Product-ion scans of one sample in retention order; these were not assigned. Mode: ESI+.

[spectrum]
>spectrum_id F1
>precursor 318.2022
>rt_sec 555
m/e          Relative (%)
264.3181     4
265.1837     6
270.2425     8
282.2291     69
283.2356     13
300.2913     100
301.2557     19

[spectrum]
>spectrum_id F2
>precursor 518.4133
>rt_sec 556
m/e          Relative (%)
184.0329     100
185.0562     3
383.0764     7
415.0906     3
454.0637     5
457.0540     3
457.8751     5
459.0511     3
471.0127     16
472.2133     3
473.0571     5
481.0855     6
483.1028     3
486.1267     3
498.6841     5
499.3423     9
500.2727     84
501.2310     39
501.3830     6
502.2414     10
509.2786     4

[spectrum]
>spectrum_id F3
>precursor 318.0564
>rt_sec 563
m/e          Relative (%)
102.1345     10
106.0976     19
138.9334     7
191.1469     8
214.1154     7
217.0221     7
218.9319     9
231.0221     6
235.0218     12
239.2223     13
264.3090     7
265.1938     8
274.9061     11
282.2059     47
283.3099     20
290.8660     11
298.2126     20
299.1439     30
300.2350     100
301.2034     18
302.9283     11
308.0115     6

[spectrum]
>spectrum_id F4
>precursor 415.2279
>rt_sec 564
m/e          Relative (%)
117.0657     4
119.0927     100
126.9965     4
133.0535     19
151.0090     4
227.1163     3
247.0090     9
251.0770     7
259.0842     4
277.1047     13
279.0765     9
295.0426     27
336.3179     5
351.0523     6
352.1152     5
353.0795     4
395.2186     9
396.2678     17
397.2241     25
398.2498     6
404.7876     4
406.4906     4

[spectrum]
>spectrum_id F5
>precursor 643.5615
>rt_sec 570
m/e          Relative (%)
288.0525     18
289.0432     4
306.0768     9
338.1510     6
425.2476     4
482.2629     4
494.2352     6
538.2490     4
598.2123     4
599.2728     32
600.3074     6
615.2601     4
625.2378     100
626.2141     41
627.1559     5

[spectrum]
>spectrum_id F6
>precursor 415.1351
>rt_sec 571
m/e          Relative (%)
119.0997     100
120.0858     9
127.0583     9
133.0457     22
145.0121     3
246.9940     7
259.0395     5
277.0554     8
278.0941     3
279.0195     10
295.0637     32
396.2784     10
397.2002     17

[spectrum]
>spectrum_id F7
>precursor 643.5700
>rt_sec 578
m/e          Relative (%)
288.0418     10
306.0372     11
338.1806     7
346.0840     8
368.3468     4
425.1732     5
426.2736     4
464.3202     6
480.3499     26
481.3095     7
494.2595     5
558.9131     4
598.1609     7
599.2686     36
600.2827     7
606.0153     4
615.3746     7
624.3808     4
625.2703     100
626.2332     29
626.4297     8
627.2956     9

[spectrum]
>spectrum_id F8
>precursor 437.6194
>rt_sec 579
m/e          Relative (%)
229.1288     33
267.0101     18
285.1997     18
296.1635     24
303.0774     100
304.0580     20
374.2728     17
376.1981     29
391.1640     24
394.0804     18
399.9834     24
400.9266     24
401.2132     24
402.0991     18
403.2646     17
405.0449     19
414.0825     21
418.1783     99
419.1469     79
419.3787     30
420.2196     56
421.1891     89

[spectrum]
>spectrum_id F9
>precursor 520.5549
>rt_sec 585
m/e          Relative (%)
184.0248     100
185.0353     5
502.2801     96
503.3313     19
504.4316     4

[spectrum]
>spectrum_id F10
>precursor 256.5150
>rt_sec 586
m/e          Relative (%)
154.0822     38
209.1110     16
212.9581     100
238.1772     60

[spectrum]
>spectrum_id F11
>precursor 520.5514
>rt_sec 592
m/e          Relative (%)
184.0515     100
185.0164     6
315.1282     6
365.0648     7
420.1242     4
461.0450     3
482.9431     3
500.3323     4
501.2711     5
502.2865     93
503.2446     26
504.2024     5

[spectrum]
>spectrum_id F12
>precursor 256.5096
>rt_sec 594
m/e          Relative (%)
101.0996     5
110.9765     4
121.1436     4
124.9701     5
135.1060     8
137.1331     13
139.0811     11
149.1117     10
153.0976     11
157.0634     8
163.0435     6
167.1179     12
171.0909     7
180.9178     6
184.0842     4
193.0845     5
195.0182     8
199.0839     13
213.0037     9
219.1740     87
220.1676     6
237.1749     100

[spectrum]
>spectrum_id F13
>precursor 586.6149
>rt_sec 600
m/e          Relative (%)
293.1999     98
319.2025     80
332.0666     51
415.1675     33
445.2697     40
456.2994     61
473.2921     100
474.3364     43
541.0203     48
541.3064     41
542.3788     82
549.1245     38
549.4041     47
549.8115     37
550.3173     38
558.3386     97
567.3563     73
568.1956     68
568.4198     46
569.1494     38
569.4569     84
570.3477     50

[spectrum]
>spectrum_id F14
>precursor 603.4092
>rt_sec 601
m/e          Relative (%)
217.1230     85
251.1272     72
261.1970     47
277.1734     39
293.0905     18
306.9897     25
327.1644     65
335.0614     29
353.1403     100
354.2576     16
371.1605     59
397.1456     36
455.1017     16
473.1858     38
474.2326     15
490.3090     14
491.1302     48
583.3283     20
584.3276     24
585.0127     13
585.3108     23
586.1925     13

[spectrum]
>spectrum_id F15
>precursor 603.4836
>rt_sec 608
m/e          Relative (%)
217.0951     25
251.1694     19
277.1116     18
295.2010     20
327.0960     17
337.1788     12
353.1312     25
371.1111     30
397.1839     100
472.3655     40
490.3687     35
491.1940     31
539.2633     12
541.8181     11
542.2460     72
543.2841     26
560.2460     35
567.2452     15
583.3730     17
584.2773     48
585.1654     23
585.4507     11

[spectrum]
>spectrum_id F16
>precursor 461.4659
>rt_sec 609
m/e          Relative (%)
251.1984     4
255.0798     24
261.0487     29
262.0479     10
273.1075     6
304.1132     6
305.0748     100
306.1285     9
307.0665     4
329.1667     5
346.0370     5
376.1947     4
414.7756     5
415.1820     14
424.2865     5
425.0532     7
425.3242     7
442.3259     22
443.2632     40
444.3229     15
445.1763     12
450.7034     5

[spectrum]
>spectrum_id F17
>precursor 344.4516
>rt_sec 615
m/e          Relative (%)
102.0918     56
103.0940     5
120.1132     100
121.0831     7
268.2225     5
300.2938     88
300.6728     3
301.3387     14
324.3150     5

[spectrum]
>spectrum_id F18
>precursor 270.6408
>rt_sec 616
m/e          Relative (%)
116.1277     34
121.0527     28
143.0436     37
169.0529     51
171.9279     31
185.0507     61
199.0162     49
201.1155     38
209.9276     29
224.1158     52
225.1468     30
233.2495     30
234.1796     29
234.9594     31
241.0131     40
242.3059     53
250.9672     31
251.1754     46
251.9978     47
252.1911     100
253.1006     33
268.3348     42

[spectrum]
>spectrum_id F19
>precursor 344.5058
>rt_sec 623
m/e          Relative (%)
102.0509     19
120.0947     100
175.8966     14
186.2099     12
202.2094     10
240.1836     55
244.9324     18
271.2245     10
280.2418     16
296.0529     9
297.2596     18
298.1367     23
300.2786     74
301.3564     26
306.9042     14
315.0950     15
325.1024     31
325.2794     11
326.2027     36
327.2060     30
342.3112     11
342.7000     11

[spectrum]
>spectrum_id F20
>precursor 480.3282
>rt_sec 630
m/e          Relative (%)
301.0992     4
323.2665     9
339.2638     100
340.2732     18
348.0627     3
349.0256     5
350.1197     4
395.1859     4
396.0573     3
405.1276     3
448.2256     10
461.1183     5
461.6548     4
462.2130     23
463.2231     10
464.1928     7

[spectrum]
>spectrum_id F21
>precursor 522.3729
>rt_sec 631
m/e          Relative (%)
184.0355     90
185.0349     6
301.1082     8
315.0943     5
316.0875     3
337.0929     4
391.2271     3
442.0446     3
449.0598     4
463.0878     6
483.0689     6
501.0759     3
503.2656     9
504.2588     100
505.2542     25
505.3861     5
506.3656     8

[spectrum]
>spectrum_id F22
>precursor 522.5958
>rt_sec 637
m/e          Relative (%)
184.0274     26
504.3305     100
505.3418     30
506.2862     6

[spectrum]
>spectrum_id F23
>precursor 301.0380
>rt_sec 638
m/e          Relative (%)
100.0845     16
177.0844     15
181.0531     15
184.1778     19
211.0759     22
217.9916     15
222.9983     24
236.8642     17
237.9809     16
241.9305     13
245.0512     82
252.8656     36
253.1532     25
258.0265     14
265.2201     28
269.8343     19
272.8344     18
281.0081     35
281.3295     19
282.1682     61
283.1779     100
297.9908     19

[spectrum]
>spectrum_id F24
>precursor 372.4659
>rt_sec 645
m/e          Relative (%)
116.1052     74
117.1450     18
265.2023     4
266.2115     4
282.2933     38
283.2100     12
298.3149     3
300.2707     100
301.2761     24
324.2097     3
336.3362     7
353.3400     5
353.9083     3
354.3792     45
354.9794     5
355.2795     7

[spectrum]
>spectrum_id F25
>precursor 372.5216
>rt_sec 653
m/e          Relative (%)
116.1485     7
209.0465     3
241.0374     7
259.0853     3
268.2010     7
282.2056     7
283.2341     100
284.2551     16
300.2078     11
310.2664     49
311.2635     14
314.2950     3
325.9610     3
353.2946     42
353.6699     4
354.2941     21
355.2215     9

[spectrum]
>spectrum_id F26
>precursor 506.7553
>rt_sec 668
m/e          Relative (%)
183.0582     4
193.0108     8
227.0317     5
229.1127     6
243.0487     17
287.0953     4
299.1174     65
300.1277     10
349.1130     100
350.1214     24
351.0487     9
352.1423     4
381.1411     54
382.1876     5
421.2018     38
422.2328     9
435.1839     6
445.3168     4
470.1165     4
487.1528     6
488.1683     9
489.0511     4

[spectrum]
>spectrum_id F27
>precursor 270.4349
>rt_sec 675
m/e          Relative (%)
102.1369     49
111.1063     10
112.0528     4
125.1330     5
140.9912     3
158.1359     100
163.2083     4
191.1474     3
199.1665     3
200.1605     4
214.1409     19
228.0235     11
228.9281     4
245.0224     7
252.0676     4

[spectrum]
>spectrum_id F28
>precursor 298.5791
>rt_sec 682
m/e          Relative (%)
130.1495     23
156.0216     15
179.8574     22
197.9279     18
214.9909     27
223.2689     57
225.2489     43
226.8343     21
233.1954     47
241.3037     14
243.1167     18
251.8396     20
253.0843     18
263.0239     24
264.2719     14
268.2322     33
274.2714     17
279.2563     85
279.8682     23
280.1910     100
281.1273     21
295.2184     25

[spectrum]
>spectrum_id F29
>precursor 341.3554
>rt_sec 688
m/e          Relative (%)
111.1204     12
125.0070     14
158.0530     9
186.1983     100
200.2405     13
211.1183     17
237.0844     9
240.8970     16
276.1469     12
294.2093     13
296.0530     9
298.3236     13
304.0872     25
305.0540     10
307.1470     13
318.7353     19
322.2078     28
323.1614     36
324.0847     15
324.8058     13
328.0533     13
329.0480     14

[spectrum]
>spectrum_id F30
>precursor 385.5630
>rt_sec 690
m/e          Relative (%)
183.0164     16
206.9902     12
227.1697     32
231.0605     15
234.9281     19
254.2985     15
271.9700     16
280.8970     12
311.3688     30
321.6792     13
324.2313     39
326.1588     12
341.1669     22
343.9630     32
344.8061     12
355.9915     20
366.3705     25
367.2972     100
367.7932     17
368.2483     24
369.9284     13
375.1469     21

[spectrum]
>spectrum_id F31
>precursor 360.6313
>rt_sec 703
m/e          Relative (%)
268.3098     100
269.2361     22
341.2756     12

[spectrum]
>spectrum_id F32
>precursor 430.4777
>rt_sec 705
m/e          Relative (%)
199.1694     4
261.1165     3
305.1817     6
311.2502     100
312.2736     40
315.1267     6
317.1315     4
319.1658     3
340.1421     3
367.2355     5
370.3590     3
371.1799     7
384.0271     4
385.0977     5
389.0992     4
393.2137     5
394.2616     3
395.2421     22
411.2343     12
412.2573     14
413.3310     10
414.1970     4

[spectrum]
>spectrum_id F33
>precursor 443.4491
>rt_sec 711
m/e          Relative (%)
126.1059     7
261.1461     45
283.1965     9
301.1638     30
302.1335     8
311.2246     8
325.1873     14
397.2087     11
398.1441     8
405.2759     25
406.2335     14
407.2981     22
409.2559     7
415.1784     10
419.3030     9
423.2149     24
423.3879     12
423.9954     13
424.2693     23
425.2693     100
426.3264     22
426.9588     9

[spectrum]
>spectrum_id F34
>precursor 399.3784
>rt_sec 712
m/e          Relative (%)
175.0264     8
212.1949     12
217.0298     30
219.1537     9
287.0677     10
291.2405     7
308.0651     8
311.3286     100
315.1241     8
317.2719     7
327.2527     17
352.3209     16
356.8354     20
358.3814     7
374.9620     8
379.2535     22
381.2312     22
382.2030     14
383.3606     16
392.2444     8
395.1330     10
396.9931     19

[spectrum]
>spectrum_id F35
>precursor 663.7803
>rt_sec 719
m/e          Relative (%)
304.1156     14
331.3571     13
335.9397     12
481.2390     20
518.5544     16
543.4350     12
549.2020     15
551.2896     70
552.0557     14
552.3906     27
563.6447     14
591.1499     15
601.9597     15
607.3478     100
608.1494     13
626.4721     30
627.3238     15
633.2405     12
636.0032     16
645.3945     31
646.4352     16
647.5733     19

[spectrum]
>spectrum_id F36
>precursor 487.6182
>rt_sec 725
m/e          Relative (%)
205.0054     14
227.0592     7
301.8409     8
305.0452     10
314.9908     13
316.2112     8
328.1468     12
332.2418     13
405.1673     7
423.3549     27
425.2813     13
426.3155     8
431.1467     7
440.4597     9
441.2121     100
442.1536     12
442.4371     13
443.2313     31
467.3524     9
468.2775     9
469.2503     16
470.2632     10

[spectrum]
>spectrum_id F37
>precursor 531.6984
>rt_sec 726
m/e          Relative (%)
276.0530     28
331.2059     61
335.1325     62
337.0380     38
344.3343     27
427.0558     39
438.8977     33
459.2421     27
469.1939     68
477.1159     33
485.2796     47
487.1488     33
487.3642     37
491.0228     36
495.2091     27
496.0099     34
511.7023     25
512.2683     42
512.5486     100
513.3917     65
515.4969     35
523.7109     30

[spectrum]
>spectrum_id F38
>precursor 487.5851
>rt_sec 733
m/e          Relative (%)
176.1125     19
305.0683     25
313.2687     19
315.1246     26
347.0198     22
354.1171     18
357.1620     37
358.1296     19
387.0821     24
425.2671     21
426.2297     23
441.2074     43
443.2288     19
444.2349     20
465.3145     22
465.9833     22
468.3938     70
469.2738     100
469.9936     28
470.3332     48
471.1371     23
471.4303     44

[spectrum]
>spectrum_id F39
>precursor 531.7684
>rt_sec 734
m/e          Relative (%)
235.1733     46
349.1069     64
411.1827     42
420.2601     62
446.4376     39
448.8171     39
473.1696     46
485.2436     38
487.2910     47
495.1945     42
496.3075     45
498.7236     40
500.0848     36
511.6736     44
512.2354     100
512.7053     43
513.2572     80
514.4230     63
515.0864     83
515.2698     43
521.2239     43
529.0806     39

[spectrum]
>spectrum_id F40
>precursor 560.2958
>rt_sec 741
m/e          Relative (%)
267.1724     11
283.2094     8
285.1797     13
348.2660     17
349.3299     8
381.2702     19
383.2580     21
384.2951     8
391.2435     34
392.2536     19
393.2714     20
399.2632     14
401.2782     25
402.3372     8
409.2618     31
410.3054     8
425.2934     12
427.2482     100
428.3214     24
516.2608     18
542.2917     99
543.2729     22

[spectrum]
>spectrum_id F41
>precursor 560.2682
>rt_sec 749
m/e          Relative (%)
257.0842     19
283.2785     22
339.2383     17
381.1627     18
383.2433     16
391.2178     38
393.3052     16
399.2992     17
409.2414     35
427.2895     100
446.3398     32
468.6783     15
469.1778     14
515.0989     44
516.2525     15
521.0368     16
540.3964     34
541.2983     30
541.7136     17
542.2053     87
542.6748     17
543.2786     43

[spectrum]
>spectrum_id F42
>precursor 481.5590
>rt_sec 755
m/e          Relative (%)
283.0985     4
355.1917     100
356.1884     18
357.1742     3
407.1475     5
453.3393     55
462.1689     4
463.1957     8
464.1950     7

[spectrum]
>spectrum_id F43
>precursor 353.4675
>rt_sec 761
m/e          Relative (%)
135.1136     24
140.1780     38
140.9593     18
181.2094     24
220.9905     41
221.1830     45
238.0459     33
242.8967     45
253.0533     18
257.8972     18
258.2206     58
279.1468     23
295.1469     43
309.1157     19
317.0991     55
319.2448     30
334.0841     100
334.3495     28
334.7390     20
335.1185     60
336.1466     60
336.3751     20

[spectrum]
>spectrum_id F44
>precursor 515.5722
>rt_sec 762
m/e          Relative (%)
350.2283     100
350.7150     43
351.1998     8
395.2503     17
395.4426     3
396.2712     8
415.1662     4
435.2780     8
436.3467     4
451.1416     3
457.2770     7
499.2257     4
506.3294     3

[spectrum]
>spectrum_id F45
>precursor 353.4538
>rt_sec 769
m/e          Relative (%)
109.0575     9
137.0706     9
154.0214     10
204.1159     12
227.9907     9
237.0575     16
256.1469     14
266.2026     14
285.7122     9
301.2093     11
303.2960     14
311.0623     19
316.0531     14
318.3656     14
331.6796     19
334.0657     100
335.0491     33
335.3114     23
336.1330     39
338.0844     16
342.0949     21

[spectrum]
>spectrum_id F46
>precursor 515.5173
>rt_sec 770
m/e          Relative (%)
350.2593     87
351.1765     37
395.1316     33
415.1990     74
416.2133     36
435.3406     64
451.1080     55
454.1985     33
467.6806     39
469.0950     44
469.4952     46
471.2523     37
478.2076     32
479.0930     37
483.8066     37
489.5634     32
491.5708     47
496.1476     88
496.4601     70
497.2263     100
498.2614     65
499.2629     62

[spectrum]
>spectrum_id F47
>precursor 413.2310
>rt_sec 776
m/e          Relative (%)
123.1660     8
157.0272     19
201.0647     13
245.0022     12
251.1274     10
253.1186     10
277.1415     10
287.1157     8
301.1617     23
327.1174     9
341.1345     12
343.2020     8
357.2818     11
363.0218     9
365.2333     8
375.2735     9
384.2730     17
393.2528     100
394.2442     36
395.2467     38
396.3588     32
397.3649     11

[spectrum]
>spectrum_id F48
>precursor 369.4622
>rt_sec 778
m/e          Relative (%)
161.0348     22
175.1158     17
181.1469     17
184.0410     22
210.9044     35
228.1690     41
230.2408     18
255.0064     41
284.7462     33
301.7671     20
315.7420     17
322.9630     18
324.2957     71
325.9594     19
326.9913     23
327.2225     30
349.7415     18
350.2778     100
351.2661     22
352.2325     25
364.8015     21
367.1320     18

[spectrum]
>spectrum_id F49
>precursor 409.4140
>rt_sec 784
m/e          Relative (%)
171.0366     9
201.0412     9
209.1051     21
223.0856     26
225.0879     18
227.1021     13
239.1173     14
249.0986     19
251.1366     11
265.0777     24
266.1081     17
267.1199     74
283.1653     33
284.1237     100
285.1088     85
286.1191     11
307.1403     18
321.1666     13
365.2436     42
390.2313     10
391.2654     90
392.2916     26

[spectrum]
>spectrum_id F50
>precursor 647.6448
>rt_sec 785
m/e          Relative (%)
235.0130     10
236.0767     5
291.1570     10
329.1359     15
347.1029     13
348.2309     5
367.0696     6
384.8842     7
385.1580     40
386.2176     13
440.8875     6
441.2456     100
442.2264     36
528.3851     5
535.2538     8
536.3953     5
591.3482     47
592.3511     30
611.3152     8
628.5151     5
629.5099     7
630.5519     7

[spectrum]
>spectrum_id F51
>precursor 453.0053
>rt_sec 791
m/e          Relative (%)
172.1543     29
184.1790     19
185.1233     4
309.1982     5
310.3530     42
312.8369     4
313.3582     100
314.2724     11
325.1381     4
411.1648     6

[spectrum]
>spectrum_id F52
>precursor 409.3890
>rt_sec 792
m/e          Relative (%)
159.1156     15
171.0293     15
189.0219     16
190.1467     13
265.1780     15
266.0723     16
267.1066     16
268.0082     13
282.1689     31
283.0084     22
284.1744     50
285.1626     21
305.0535     15
309.1757     36
339.2406     17
351.1469     16
365.1624     16
390.0531     15
391.2981     100
391.8350     16
392.2921     14
400.2093     17

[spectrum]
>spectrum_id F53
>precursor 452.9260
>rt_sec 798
m/e          Relative (%)
172.1621     6
184.2195     5
310.3634     11
312.3425     100
313.3821     22

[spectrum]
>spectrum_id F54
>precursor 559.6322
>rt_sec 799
m/e          Relative (%)
247.1669     33
299.2092     55
373.1245     50
401.0843     38
437.2613     27
444.3331     51
448.2406     32
463.3036     29
489.5530     29
512.0989     45
516.3210     100
517.3380     43
518.8169     42
524.2416     27
528.3038     30
541.4114     39
542.3672     61
543.1962     49
544.4281     30
549.3971     42
550.7412     27
551.2448     34

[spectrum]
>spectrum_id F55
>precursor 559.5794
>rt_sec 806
m/e          Relative (%)
188.0976     19
210.1023     20
276.0788     17
302.1030     24
336.1399     22
339.1476     18
407.4337     36
439.1397     35
439.3236     39
513.3043     33
515.5164     26
525.2430     29
529.2645     19
540.3723     18
540.8340     20
541.3189     22
542.3033     39
543.2303     33
548.8451     44
550.1770     24
550.7491     32
551.2983     100

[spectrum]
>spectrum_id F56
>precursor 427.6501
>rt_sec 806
m/e          Relative (%)
244.2678     3
301.0849     3
359.2027     4
367.0611     6
392.0968     3
408.3374     3
409.0968     100
410.0808     24
410.4733     39
411.1104     8
411.4537     6

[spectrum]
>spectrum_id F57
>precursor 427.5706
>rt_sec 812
m/e          Relative (%)
153.1217     13
161.0505     14
173.0961     18
185.0404     22
229.2835     16
284.3549     14
285.1993     17
301.1218     23
303.2378     14
339.1324     25
361.1894     17
366.1553     22
367.3189     52
368.2489     14
370.2169     15
381.2695     56
384.1952     26
384.3854     14
408.2458     43
409.2749     100
410.4226     88
425.7730     15

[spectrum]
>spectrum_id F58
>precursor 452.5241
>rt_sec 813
m/e          Relative (%)
184.1841     5
184.8959     12
186.8877     10
312.3760     100
313.3208     28
338.1015     5
339.1926     3
415.1847     6
435.2888     5

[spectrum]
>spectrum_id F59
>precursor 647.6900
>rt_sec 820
m/e          Relative (%)
235.0238     6
273.0929     3
291.0875     10
329.1523     19
347.1103     15
385.1446     27
386.2076     9
403.2682     7
404.1849     3
441.2701     100
442.2711     27
443.2920     4
481.2675     3
535.2687     5
591.3274     45
592.3163     12
593.3252     4
613.3073     4
629.2766     4
630.3555     4

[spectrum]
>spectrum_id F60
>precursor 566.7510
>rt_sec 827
m/e          Relative (%)
254.1658     4
267.1666     3
341.2827     68
342.2770     17
359.2142     5
385.7151     7
386.2614     5
386.7093     4
387.2303     100
387.7055     47
388.2025     48
388.7090     16
389.2642     7
415.2043     6
417.1675     8
507.2068     9
508.2664     3
548.5035     3

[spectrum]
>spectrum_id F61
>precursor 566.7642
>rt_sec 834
m/e          Relative (%)
283.1340     8
312.3199     5
313.1031     11
327.1722     17
341.3302     50
356.7635     5
357.2525     6
386.3296     5
387.2049     46
387.6720     17
388.2027     36
388.6943     6
393.1357     6
435.3532     5
505.4542     5
511.4062     17
538.3730     5
547.3766     12
548.4783     31
549.4231     10
550.5259     12
551.3293     100

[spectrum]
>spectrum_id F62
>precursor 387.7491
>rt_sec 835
m/e          Relative (%)
202.0531     3
237.0142     4
240.9081     11
254.0814     17
255.1604     5
267.0751     6
268.1265     5
275.1018     3
289.0538     4
315.1139     4
316.0197     4
330.0130     4
341.3146     100
342.2806     8
343.1342     4
362.2416     4
368.3124     6
369.2431     10
370.0611     3
374.1157     3

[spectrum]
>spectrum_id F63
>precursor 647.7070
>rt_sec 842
m/e          Relative (%)
235.0322     15
273.1014     7
291.0672     14
329.1522     17
337.1343     4
347.1012     14
367.0676     4
385.2167     36
386.1896     8
403.1483     4
404.1759     4
423.1593     3
441.2449     100
442.2004     31
535.2974     8
591.3325     54
592.3118     15
593.3068     4
613.3263     5
629.3842     3
645.4821     8

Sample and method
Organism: Fungi
Mass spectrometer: amaZon X
Preparation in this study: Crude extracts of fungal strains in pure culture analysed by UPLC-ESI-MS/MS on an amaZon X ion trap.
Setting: root endosphere isolate
Material: crude extract of pure fungal culture
Method: UPLC-ESI-MS/MS, amaZon X
Data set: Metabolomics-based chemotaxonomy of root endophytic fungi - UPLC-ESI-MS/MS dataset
